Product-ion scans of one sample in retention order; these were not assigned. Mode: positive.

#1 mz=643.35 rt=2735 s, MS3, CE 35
ABUNDANT: m/z 425.887 494.521 511.571 529.625 573.805 596.893 606.461 624.091 625.659 634.485

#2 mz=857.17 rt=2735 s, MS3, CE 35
ABUNDANT: m/z 730.895 751.555 812.130 820.028 840.888 842.603
LESS ABUNDANT: m/z 733.494 767.911 802.015 850.386

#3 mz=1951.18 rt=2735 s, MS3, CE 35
ABUNDANT: m/z 1854.914
LESS ABUNDANT: m/z 1809.660 1821.969 1842.410 1874.003 1910.869 1914.916 1931.164 1943.160 1947.505

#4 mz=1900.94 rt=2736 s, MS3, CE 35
ABUNDANT: m/z 1796.887 1799.196 1800.950 1805.802 1836.219 1887.780 1894.572 1896.860
LESS ABUNDANT: m/z 1809.862 1885.283

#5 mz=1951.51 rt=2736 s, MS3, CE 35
ABUNDANT: m/z 1916.280
LESS ABUNDANT: m/z 1760.213 1792.527 1884.520 1892.378 1902.390 1910.653 1920.901 1931.029 1947.680

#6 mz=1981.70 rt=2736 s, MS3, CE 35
ABUNDANT: m/z 1877.869 1925.348 1937.040 1980.017
LESS ABUNDANT: m/z 1770.448 1858.546 1917.243 1946.447 1965.786 1972.900

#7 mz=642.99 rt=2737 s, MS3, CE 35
ABUNDANT: m/z 376.305 412.058 511.432 573.788 574.504 606.337 624.458
LESS ABUNDANT: m/z 270.214 529.497 625.458

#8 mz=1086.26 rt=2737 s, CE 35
ABUNDANT: m/z 697.729 853.922 1010.627 1015.957 1032.225 1048.462 1049.282 1068.153 1072.442 1077.145

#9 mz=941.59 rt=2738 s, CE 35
ABUNDANT: m/z 892.306 901.183 923.515 926.807
LESS ABUNDANT: m/z 733.355 741.538 804.111 827.564 905.895 921.033

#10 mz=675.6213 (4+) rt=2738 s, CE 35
ABUNDANT: m/z 643.324 856.998 925.650 926.326
LESS ABUNDANT: m/z 642.522 729.730 857.663 908.555 909.351 965.445

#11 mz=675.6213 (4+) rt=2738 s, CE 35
ABUNDANT: m/z 642.717 643.466 857.285 908.923 925.871
LESS ABUNDANT: m/z 767.350 771.559 926.747 965.296 1988.726

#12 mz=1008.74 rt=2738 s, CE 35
ABUNDANT: m/z 730.420 763.452 836.621 898.232 903.124 907.076 929.354 937.240 982.649 990.993

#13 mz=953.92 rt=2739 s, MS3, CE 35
ABUNDANT: m/z 918.072
LESS ABUNDANT: m/z 531.510 785.540

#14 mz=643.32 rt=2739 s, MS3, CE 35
ABUNDANT: m/z 309.991 511.427 573.895 624.403 625.478
LESS ABUNDANT: m/z 483.907 529.484 532.840 606.423 626.541

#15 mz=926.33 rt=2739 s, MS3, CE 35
ABUNDANT: m/z 769.185 860.172 869.264 917.021
LESS ABUNDANT: m/z 702.577 761.166 847.828 905.347 909.639 910.859

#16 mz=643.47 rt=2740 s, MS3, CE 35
ABUNDANT: m/z 280.265 376.445 411.710 425.740 465.892 552.168 574.533 604.997 606.196 626.467

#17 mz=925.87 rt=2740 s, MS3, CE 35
ABUNDANT: m/z 769.155 851.772 860.649 869.417 870.081 882.997 901.905 903.469 917.317
LESS ABUNDANT: m/z 860.008

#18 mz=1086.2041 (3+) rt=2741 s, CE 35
ABUNDANT: m/z 1955.894 1965.020 1980.205 1988.744
LESS ABUNDANT: m/z 1309.870 1912.281 1938.732 1940.118 1976.113 1998.924

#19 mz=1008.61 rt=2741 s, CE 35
ABUNDANT: m/z 442.077 632.901 752.719 822.937 828.810 879.765 898.439 906.263 961.066 991.918

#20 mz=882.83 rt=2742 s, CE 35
ABUNDANT: m/z 839.059 850.085 866.951
LESS ABUNDANT: m/z 818.603 819.335 831.587 839.764 857.542 858.945 865.690

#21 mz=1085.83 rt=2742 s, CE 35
ABUNDANT: m/z 837.058 866.530 975.083 989.309 1001.124 1008.560 1053.315 1063.289 1069.525 1076.892

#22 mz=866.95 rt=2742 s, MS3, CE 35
ABUNDANT: m/z 801.378 818.975
LESS ABUNDANT: m/z 775.083 802.578 829.067 848.008
LOW ABUNDANCE: m/z 800.195

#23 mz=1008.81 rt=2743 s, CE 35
ABUNDANT: m/z 830.504 871.732 961.340 981.030 990.292
LESS ABUNDANT: m/z 444.090 584.939 774.380 815.020 887.138

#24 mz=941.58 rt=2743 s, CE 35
ABUNDANT: m/z 727.029 767.519 856.005 884.775 903.422 909.016 920.007 921.278 923.542 929.077

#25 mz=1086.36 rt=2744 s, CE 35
ABUNDANT: m/z 1067.845
LESS ABUNDANT: m/z 340.674 582.495 621.587 952.082 959.675 1037.896 1068.848 1069.531 1074.581

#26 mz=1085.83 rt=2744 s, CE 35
ABUNDANT: m/z 605.635 762.999 782.665 857.666 954.049 975.849 1005.532 1041.872 1067.863 1072.671

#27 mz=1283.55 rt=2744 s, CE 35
ABUNDANT: m/z 1035.534 1138.655 1152.785 1232.193 1250.542 1251.858 1265.568
LESS ABUNDANT: m/z 1047.446 1143.704 1220.895

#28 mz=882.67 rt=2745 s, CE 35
ABUNDANT: m/z 867.128
LESS ABUNDANT: m/z 814.851 819.039 828.268 831.500 839.510 850.114 855.411 861.546 867.847

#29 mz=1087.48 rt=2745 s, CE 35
ABUNDANT: m/z 1069.383
LESS ABUNDANT: m/z 829.423 879.307 935.110 988.607 1003.743 1025.541 1059.509 1063.359 1071.006

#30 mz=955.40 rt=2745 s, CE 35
ABUNDANT: m/z 848.673 920.354 927.454 932.533 934.501 937.320 938.524 940.714
LESS ABUNDANT: m/z 607.627 677.631

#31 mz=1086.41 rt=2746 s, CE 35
ABUNDANT: m/z 1003.739 1033.621 1067.591 1068.396
LESS ABUNDANT: m/z 736.152 1016.252 1036.035 1037.308 1048.913 1053.592

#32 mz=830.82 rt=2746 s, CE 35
ABUNDANT: m/z 762.489 796.012
LESS ABUNDANT: m/z 689.702 733.170 761.675 798.583 805.748 808.954 814.439 822.024

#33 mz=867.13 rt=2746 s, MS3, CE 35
ABUNDANT: m/z 828.513 839.032
LESS ABUNDANT: m/z 430.150 520.547 650.458

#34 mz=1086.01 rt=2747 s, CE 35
ABUNDANT: m/z 752.695 994.133 1015.759 1058.071 1063.602 1064.519 1066.420 1068.708
LESS ABUNDANT: m/z 1058.764 1067.492

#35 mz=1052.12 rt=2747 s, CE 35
ABUNDANT: m/z 1001.708 1034.531 1038.379
LESS ABUNDANT: m/z 306.227 361.313 671.604 826.709 841.483 850.612 856.847

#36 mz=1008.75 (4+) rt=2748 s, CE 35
ABUNDANT: m/z 1915.080 1935.554 1978.601 1987.660
LESS ABUNDANT: m/z 1921.133 1923.272 1941.464 1955.428 1965.760 1988.342

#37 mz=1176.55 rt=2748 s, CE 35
ABUNDANT: m/z 946.906 1038.268 1116.563 1150.651 1158.883
LESS ABUNDANT: m/z 438.397 861.103 1111.582 1139.761 1168.546

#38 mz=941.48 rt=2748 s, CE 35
ABUNDANT: m/z 840.041 904.965
LESS ABUNDANT: m/z 415.306 492.730 507.295 607.224 723.413 803.551 900.548 912.959

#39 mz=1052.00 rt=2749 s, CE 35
ABUNDANT: m/z 929.317 988.711 1031.957 1038.216 1041.438
LESS ABUNDANT: m/z 573.235 941.493 963.859 976.633 1018.605

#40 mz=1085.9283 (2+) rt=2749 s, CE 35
ABUNDANT: m/z 1912.925 1915.685 1958.969 1993.928
LESS ABUNDANT: m/z 1067.670 1954.744 1965.122 1971.762 1989.536 1998.751

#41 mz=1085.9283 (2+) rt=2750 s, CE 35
ABUNDANT: m/z 1978.394 1993.440 1995.657
LESS ABUNDANT: m/z 1852.866 1914.674 1964.630 1971.310 1974.376 1983.554 1999.775

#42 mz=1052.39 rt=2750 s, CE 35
ABUNDANT: m/z 636.093 965.778 990.764 1031.658
LESS ABUNDANT: m/z 627.144 649.461 896.862 1014.971 1015.695 1028.492

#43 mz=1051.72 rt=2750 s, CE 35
ABUNDANT: m/z 838.354 985.078 987.640 994.833 998.850 1003.583 1038.145
LESS ABUNDANT: m/z 954.658 985.706 1009.522

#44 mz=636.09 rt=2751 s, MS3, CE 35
ABUNDANT: m/z 305.337 529.815 622.417 627.072 627.748
LESS ABUNDANT: m/z 341.006 508.359

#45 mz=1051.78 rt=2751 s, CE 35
ABUNDANT: m/z 554.552 556.255 826.092 872.160 909.917 968.922 976.130 1003.039 1034.735
LESS ABUNDANT: m/z 1010.167

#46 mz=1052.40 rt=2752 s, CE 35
ABUNDANT: m/z 636.182 1015.044 1031.453
LESS ABUNDANT: m/z 627.311 754.472 799.646 969.384 991.515 1028.275 1037.871

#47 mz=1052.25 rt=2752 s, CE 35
ABUNDANT: m/z 636.470 1038.324
LESS ABUNDANT: m/z 393.234 762.773 905.883 992.605 1006.584 1023.775 1034.831 1046.198

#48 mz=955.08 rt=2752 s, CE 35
ABUNDANT: m/z 657.477 753.594 817.742 872.695 876.363 926.531 936.970 938.171 938.960 943.797

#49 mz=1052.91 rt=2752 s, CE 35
ABUNDANT: m/z 636.009 636.810 966.274 991.312 1015.545 1031.811
LESS ABUNDANT: m/z 627.608 792.312 988.083 1035.847

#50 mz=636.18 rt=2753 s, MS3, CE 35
ABUNDANT: m/z 185.100 427.133 491.213 530.055 578.618 627.384 628.104
LESS ABUNDANT: m/z 280.080 538.975 587.625

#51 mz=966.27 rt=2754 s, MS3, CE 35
ABUNDANT: m/z 342.311 953.689

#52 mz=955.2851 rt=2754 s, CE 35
ABUNDANT: m/z 737.275 774.161 832.969 900.848 906.010 912.756 928.292 932.312 933.165 942.131

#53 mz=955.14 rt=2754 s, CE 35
ABUNDANT: m/z 666.081 786.900 894.290 906.213 908.147 919.593 929.788 936.704 937.541 938.698

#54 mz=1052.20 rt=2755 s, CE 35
ABUNDANT: m/z 609.307 636.517 725.036 754.074 1000.312 1014.323 1015.405 1030.632
LESS ABUNDANT: m/z 762.483 1034.470

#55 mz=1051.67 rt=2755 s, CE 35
ABUNDANT: m/z 525.011 946.098 994.571 1024.534 1033.727
LESS ABUNDANT: m/z 478.003 614.230 937.281 971.857 989.494

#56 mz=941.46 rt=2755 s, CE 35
ABUNDANT: m/z 566.631 749.053 798.676 821.662 842.501 889.025 900.506 919.255 923.643
LESS ABUNDANT: m/z 630.957

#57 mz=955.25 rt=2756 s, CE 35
ABUNDANT: m/z 719.636 737.034 835.511 900.780 910.233 917.116 920.455 937.562 938.498 940.091

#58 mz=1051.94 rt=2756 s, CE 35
ABUNDANT: m/z 1000.650 1016.792 1035.804
LESS ABUNDANT: m/z 568.391 702.383 856.188 915.702 923.698 993.194 1019.068

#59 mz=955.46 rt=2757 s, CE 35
ABUNDANT: m/z 719.311 835.254 933.040 941.936
LESS ABUNDANT: m/z 737.090 786.881 907.949 912.997 937.365 938.169

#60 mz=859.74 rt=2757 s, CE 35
ABUNDANT: m/z 636.319 719.391 759.904 772.964 776.133 807.679 809.709 817.626 840.965 841.707

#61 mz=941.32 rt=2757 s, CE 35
ABUNDANT: m/z 636.012 893.670 895.382 913.725 917.690
LESS ABUNDANT: m/z 557.406 755.599 772.617 842.357 844.503

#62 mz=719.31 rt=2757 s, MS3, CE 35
ABUNDANT: m/z 460.433 502.075 549.161 598.475

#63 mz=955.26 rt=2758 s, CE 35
ABUNDANT: m/z 719.208 730.506 753.520 835.207 862.693 900.734 907.964 912.368 928.604 942.177

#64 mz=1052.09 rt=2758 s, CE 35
ABUNDANT: m/z 428.419 635.841 869.486 967.718 1031.441 1037.924
LESS ABUNDANT: m/z 461.308 502.810 630.841 652.102

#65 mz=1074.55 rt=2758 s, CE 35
ABUNDANT: m/z 433.323 788.311 796.602 828.316 877.383 955.441 1024.019 1040.188 1041.923 1057.646

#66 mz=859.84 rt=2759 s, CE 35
ABUNDANT: m/z 719.147 728.648 754.050 786.767 804.500 809.576 818.093 822.550 832.850 834.359

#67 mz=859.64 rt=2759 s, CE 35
ABUNDANT: m/z 496.359 574.730 643.564 704.856 773.549 802.150 817.491 819.333 841.615
LESS ABUNDANT: m/z 824.647

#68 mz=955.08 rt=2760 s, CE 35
ABUNDANT: m/z 417.406 761.733 811.247 835.164 839.725 864.770 883.908 938.644
LESS ABUNDANT: m/z 867.153 916.807

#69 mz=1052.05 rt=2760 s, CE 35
ABUNDANT: m/z 575.570 696.351 736.457 893.526 954.640 1034.888 1036.123 1042.527
LESS ABUNDANT: m/z 762.639 894.634

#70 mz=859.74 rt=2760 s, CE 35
ABUNDANT: m/z 480.261 546.469 797.532 807.876 812.381 825.208 835.691 841.433 842.702 843.770

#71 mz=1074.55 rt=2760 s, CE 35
ABUNDANT: m/z 515.767 553.731 1009.890 1056.461
LESS ABUNDANT: m/z 870.543 918.884 994.544 1030.534 1045.245 1057.419

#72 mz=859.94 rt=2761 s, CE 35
ABUNDANT: m/z 547.123 737.325 772.524 786.502 805.815 829.805 834.542 842.727
LESS ABUNDANT: m/z 817.837 831.572

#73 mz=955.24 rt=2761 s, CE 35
ABUNDANT: m/z 516.885 627.257 719.296 737.255 797.624 835.429 866.515 890.307 912.518 942.146

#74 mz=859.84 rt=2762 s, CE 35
ABUNDANT: m/z 638.276 730.165 736.983 756.793 773.355 786.317 786.981 811.258 841.104 847.950

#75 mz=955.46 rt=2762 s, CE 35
ABUNDANT: m/z 719.134 786.973 835.071 865.864 889.007 900.609 905.607 907.946 912.523 917.119

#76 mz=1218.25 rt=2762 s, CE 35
ABUNDANT: m/z 1078.108 1078.754 1179.242
LESS ABUNDANT: m/z 966.875 1020.921 1062.994 1080.755 1102.683 1145.255 1173.148

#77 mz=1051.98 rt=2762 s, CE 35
ABUNDANT: m/z 917.718 1038.091
LESS ABUNDANT: m/z 437.348 476.483 593.109 673.483 846.582 944.391 1000.174 1035.980

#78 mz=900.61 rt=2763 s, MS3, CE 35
ABUNDANT: m/z 341.054 439.897

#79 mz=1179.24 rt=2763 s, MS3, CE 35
ABUNDANT: m/z 763.085 772.543 998.040 998.843 1046.677 1130.205 1131.979 1134.353 1140.033 1157.298

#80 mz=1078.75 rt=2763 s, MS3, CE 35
ABUNDANT: m/z 1020.825
LESS ABUNDANT: m/z 919.435 985.286 1021.697
LOW ABUNDANCE: m/z 755.910 791.710 905.651 981.401 1006.792 1012.552

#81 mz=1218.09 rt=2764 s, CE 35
ABUNDANT: m/z 1063.104 1078.114 1078.760 1178.857 1179.460
LESS ABUNDANT: m/z 850.742 1020.673 1127.811 1173.274 1177.719

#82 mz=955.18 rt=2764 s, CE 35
ABUNDANT: m/z 884.593 925.390 937.367 938.513
LESS ABUNDANT: m/z 528.306 723.916 848.833 872.569 898.644 919.851

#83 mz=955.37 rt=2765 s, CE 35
ABUNDANT: m/z 719.416 865.880 867.352 889.171 895.169 905.910 908.189 910.410 932.561 938.430

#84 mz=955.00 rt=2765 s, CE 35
ABUNDANT: m/z 638.471 838.238 900.871 928.312 938.650
LESS ABUNDANT: m/z 749.550 825.834 884.408 924.070 941.257

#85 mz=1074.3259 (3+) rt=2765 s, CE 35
ABUNDANT: m/z 1943.153 1953.281 1963.167 1981.587 1995.417
LESS ABUNDANT: m/z 1941.705 1944.781 1987.196 1993.505 1996.319

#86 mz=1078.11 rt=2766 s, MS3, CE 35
ABUNDANT: m/z 950.517 1020.707

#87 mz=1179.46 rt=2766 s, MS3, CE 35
ABUNDANT: m/z 350.001

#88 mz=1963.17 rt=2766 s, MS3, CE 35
ABUNDANT: m/z 1894.955 1933.373 1946.985
LESS ABUNDANT: m/z 1810.417 1883.864 1907.928 1909.191 1911.462 1950.847 1954.287

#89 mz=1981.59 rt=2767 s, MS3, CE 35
ABUNDANT: m/z 1824.103 1932.231 1940.662 1958.012 1960.905 1970.899
LESS ABUNDANT: m/z 1689.960 1895.596 1961.882 1974.172

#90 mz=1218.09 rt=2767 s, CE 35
ABUNDANT: m/z 1020.720 1035.291 1123.041 1189.801
LESS ABUNDANT: m/z 776.067 804.673 1033.980 1063.345 1071.856 1078.386

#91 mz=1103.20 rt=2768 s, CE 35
ABUNDANT: m/z 1070.765 1087.139
LESS ABUNDANT: m/z 341.972 576.076 720.652 939.646 997.345 1039.590 1084.594 1085.872

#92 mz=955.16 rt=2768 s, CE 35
ABUNDANT: m/z 792.617 926.540 936.514 937.362 938.292 942.787
LESS ABUNDANT: m/z 711.554 884.667 905.702 910.618

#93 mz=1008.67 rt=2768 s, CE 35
ABUNDANT: m/z 744.076 846.752 901.068 989.152 990.429 991.249
LESS ABUNDANT: m/z 586.260 896.810 932.537 972.083

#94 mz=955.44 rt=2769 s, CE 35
ABUNDANT: m/z 719.201 736.967 839.286 858.529 897.945 902.538 908.216 938.205 941.776 942.538

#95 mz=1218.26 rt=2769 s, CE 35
ABUNDANT: m/z 1078.384 1179.295
LESS ABUNDANT: m/z 850.859 966.869 1020.859 1057.475 1063.208 1079.262 1173.295 1177.213

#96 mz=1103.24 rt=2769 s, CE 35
ABUNDANT: m/z 1083.571 1086.560
LESS ABUNDANT: m/z 875.533 883.140 927.736 1043.650 1079.973 1087.498 1088.386 1089.519

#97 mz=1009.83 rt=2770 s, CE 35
ABUNDANT: m/z 487.444 522.662 582.392 779.772 812.076 884.805 957.514 965.848 977.831 990.862

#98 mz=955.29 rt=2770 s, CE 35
ABUNDANT: m/z 784.368 829.309 835.545 884.371 888.842 913.604 937.121 938.803 939.740 942.120

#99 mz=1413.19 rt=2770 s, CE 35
ABUNDANT: m/z 964.666 1102.344
LESS ABUNDANT: m/z 945.411 1389.771

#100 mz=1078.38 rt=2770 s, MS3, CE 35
ABUNDANT: m/z 492.208

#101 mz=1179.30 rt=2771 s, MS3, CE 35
ABUNDANT: m/z 830.116 1012.518 1135.595 1139.458 1164.301
LESS ABUNDANT: m/z 324.322 849.540 888.800 998.605 1046.420

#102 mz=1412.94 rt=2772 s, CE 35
ABUNDANT: m/z 1320.349 1324.237 1337.190 1394.592
LESS ABUNDANT: m/z 805.585 877.493 1299.893 1355.662 1377.529 1381.971

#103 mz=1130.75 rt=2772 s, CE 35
ABUNDANT: m/z 988.112 1047.180 1101.474 1107.484 1111.102 1112.286
LESS ABUNDANT: m/z 706.263 770.610 1031.583 1049.595

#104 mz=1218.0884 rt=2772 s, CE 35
ABUNDANT: m/z 1080.442 1129.401 1133.502 1196.074 1197.783
LESS ABUNDANT: m/z 496.783 740.752 820.140 1186.725 1201.423

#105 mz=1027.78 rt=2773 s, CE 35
ABUNDANT: m/z 828.713 836.537 946.713 984.806 989.532 1002.725 1006.042 1010.102
LESS ABUNDANT: m/z 398.188 874.351

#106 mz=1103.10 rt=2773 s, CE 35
ABUNDANT: m/z 545.851 755.952 873.043 906.380 925.992 1016.339 1035.867 1075.708 1085.854 1087.977

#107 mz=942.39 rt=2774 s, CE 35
ABUNDANT: m/z 446.682 814.376 818.159 840.963 849.643 867.485 903.231 913.407 924.762
LESS ABUNDANT: m/z 463.328

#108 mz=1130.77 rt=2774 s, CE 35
ABUNDANT: m/z 610.176 700.646 1063.388 1102.667 1112.295
LESS ABUNDANT: m/z 958.815

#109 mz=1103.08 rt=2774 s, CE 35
ABUNDANT: m/z 532.410 592.476 933.754 974.995 1012.582 1062.988 1083.572 1084.891
LESS ABUNDANT: m/z 581.465 910.629

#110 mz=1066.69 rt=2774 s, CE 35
ABUNDANT: m/z 462.281 864.166 897.564 995.442 1010.903 1025.544 1038.508 1039.812 1048.517 1049.376

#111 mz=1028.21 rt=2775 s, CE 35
ABUNDANT: m/z 586.425 605.609 802.385 969.833 992.447 1002.921
LESS ABUNDANT: m/z 686.379 731.397 842.658 1011.350

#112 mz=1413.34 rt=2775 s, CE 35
ABUNDANT: m/z 1074.809 1256.380 1385.452 1390.813 1393.738 1394.704 1397.825
LESS ABUNDANT: m/z 1262.806 1325.188 1396.746

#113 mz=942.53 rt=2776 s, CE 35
ABUNDANT: m/z 894.196 896.220 912.586 917.807 924.546 925.553 926.634
LESS ABUNDANT: m/z 570.403 668.338 870.354

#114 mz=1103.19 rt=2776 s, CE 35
ABUNDANT: m/z 859.851 868.141 1063.384 1071.993 1081.649 1083.479 1085.123 1085.811 1086.683 1091.231

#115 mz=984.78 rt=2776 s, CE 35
ABUNDANT: m/z 956.609
LESS ABUNDANT: m/z 708.691 864.852 879.876 885.612 903.559 907.761 950.371 964.617 966.724

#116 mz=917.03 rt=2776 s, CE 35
ABUNDANT: m/z 714.261 751.227 824.430 838.597 842.162 854.296 883.510 887.348 898.552 899.503

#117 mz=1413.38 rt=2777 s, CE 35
ABUNDANT: m/z 831.844 929.737 1161.917 1322.688 1337.902 1344.851 1358.228 1368.731 1393.068 1393.993

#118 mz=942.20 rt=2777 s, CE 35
ABUNDANT: m/z 905.593 909.036
LESS ABUNDANT: m/z 292.768 554.571 667.410 913.784 919.304 920.188 924.536 929.664

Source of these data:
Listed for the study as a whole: food metagenome, blank sample
Instrument: LTQ-FT (Thermo Fisher Scientific)
Sample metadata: food: Liquid milk; organism: food metagenome
Title: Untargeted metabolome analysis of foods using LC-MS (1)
